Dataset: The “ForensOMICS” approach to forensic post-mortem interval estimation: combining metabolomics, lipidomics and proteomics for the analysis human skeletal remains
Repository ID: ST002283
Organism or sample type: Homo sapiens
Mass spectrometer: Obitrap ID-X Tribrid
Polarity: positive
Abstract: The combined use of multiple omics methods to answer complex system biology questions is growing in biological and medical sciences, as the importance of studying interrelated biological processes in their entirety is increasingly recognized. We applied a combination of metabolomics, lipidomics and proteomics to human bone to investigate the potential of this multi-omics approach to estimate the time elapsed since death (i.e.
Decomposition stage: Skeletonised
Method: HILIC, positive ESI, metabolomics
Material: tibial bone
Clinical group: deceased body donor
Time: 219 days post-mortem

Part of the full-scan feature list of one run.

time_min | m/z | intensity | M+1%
0.06 | 173.4610 | 1.9e5 | -
0.06 | 683.4979 | 3.4e4 | -
0.06 | 141.9828 | 2.9e4 | -
0.10 | 626.3957 | 4.1e4 | -
0.10 | 282.2207 | 3.7e4 | -
0.10 | 641.7752 | 3.0e4 | -
0.10 | 627.7688 | 2.9e4 | -
0.10 | 842.5240 | 2.8e4 | -
0.16 | 885.5469 | 2.8e4 | -
0.17 | 611.7206 | 3.8e4 | -
0.19 | 173.4617 | 1.5e5 | -
0.19 | 550.9187 | 5.5e4 | -
0.19 | 965.7150 | 4.0e4 | -
0.19 | 578.7454 | 3.9e4 | -
0.19 | 600.4300 | 3.4e4 | -
0.19 | 866.5965 | 3.2e4 | -
0.19 | 430.2637 | 3.0e4 | -
0.19 | 521.8269 | 3.0e4 | -
0.19 | 820.5073 | 3.0e4 | -
0.19 | 553.4854 | 2.9e4 | -
0.19 | 727.5252 | 2.9e4 | -
0.22 | 946.1503 | 2.9e4 | -
0.26 | 173.4602 | 2.2e5 | -
0.26 | 684.2007 | 3.0e4 | -
0.26 | 910.1210 | 2.8e4 | -
0.29 | 538.6779 | 3.2e4 | -
0.30 | 523.6683 | 7.3e4 | -
0.30 | 277.1901 | 4.0e4 | -
0.30 | 749.5383 | 3.5e4 | -
0.30 | 553.3533 | 3.5e4 | -
0.30 | 655.0777 | 3.3e4 | -
0.30 | 392.7482 | 3.2e4 | -
0.35 | 680.8043 | 2.8e4 | -
0.38 | 598.4183 | 2.8e4 | -
0.39 | 946.1504 | 3.5e4 | -
0.39 | 864.0357 | 3.4e4 | -
0.39 | 578.7451 | 2.7e4 | -
0.40 | 642.1109 | 5.4e4 | -
0.40 | 371.1007 | 4.1e4 | -
0.40 | 227.1270 | 4.0e4 | -
0.40 | 608.0954 | 3.9e4 | -
0.40 | 639.4722 | 3.7e4 | -
0.40 | 338.3408 | 3.1e4 | -
0.40 | 495.8128 | 2.8e4 | -
0.41 | 936.5651 | 4.0e4 | -
0.41 | 655.4119 | 3.6e4 | -
0.41 | 727.5246 | 3.3e4 | -
0.45 | 130.1616 | 6.7e4 | -
0.45 | 612.7581 | 4.5e4 | 72
0.45 | 776.4834 | 4.4e4 | -
0.45 | 489.8142 | 4.4e4 | -
0.45 | 479.6424 | 3.9e4 | -
0.45 | 484.3791 | 3.8e4 | -
0.45 | 556.4032 | 3.6e4 | -
0.45 | 705.5119 | 3.3e4 | -
0.45 | 223.1169 | 3.2e4 | -
0.45 | 626.3955 | 3.2e4 | -
0.45 | 672.4086 | 3.1e4 | -
0.45 | 105.9533 | 3.0e4 | -
0.45 | 700.4244 | 2.9e4 | -
0.45 | 688.4831 | 2.8e4 | -
0.45 | 695.4803 | 2.8e4 | -
0.46 | 901.6220 | 7.1e4 | 58
0.47 | 945.6483 | 2.8e4 | -
0.47 | 167.0785 | 2.8e4 | -
0.47 | 319.2832 | 2.7e4 | -
0.48 | 525.0415 | 4.4e4 | -
0.48 | 578.7454 | 3.7e4 | -
0.48 | 125.9858 | 2.8e4 | -
0.50 | 420.3182 | 2.9e4 | -
0.51 | 775.4824 | 1.1e5 | -
0.51 | 596.7108 | 1.0e5 | -
0.51 | 866.0951 | 6.4e4 | -
0.51 | 479.6425 | 5.8e4 | -
0.51 | 519.3756 | 5.5e4 | -
0.51 | 965.7145 | 4.8e4 | -
0.51 | 887.6060 | 3.9e4 | -
0.51 | 906.6964 | 3.8e4 | -
0.51 | 565.5649 | 3.6e4 | -
0.51 | 655.4125 | 3.6e4 | -
0.51 | 931.6311 | 3.5e4 | -
0.51 | 641.7748 | 3.5e4 | -
0.51 | 125.1069 | 3.5e4 | -
0.51 | 553.4853 | 3.2e4 | -
0.51 | 670.0876 | 2.9e4 | -
0.51 | 886.0487 | 2.9e4 | -
0.56 | 622.3940 | 5.0e4 | -
0.56 | 683.4980 | 2.8e4 | -
0.56 | 702.2115 | 2.8e4 | -
0.60 | 888.1085 | 3.2e4 | -
0.60 | 600.4299 | 2.9e4 | -
0.62 | 173.4620 | 1.7e5 | -
0.62 | 558.9167 | 2.9e4 | -
0.63 | 553.7233 | 1.3e5 | -
0.63 | 131.1619 | 1.2e5 | -
0.63 | 508.9930 | 8.1e4 | -
0.63 | 710.4943 | 3.2e4 | -
0.63 | 423.7762 | 3.1e4 | -
0.63 | 430.2636 | 2.9e4 | -
0.63 | 402.2329 | 2.9e4 | -
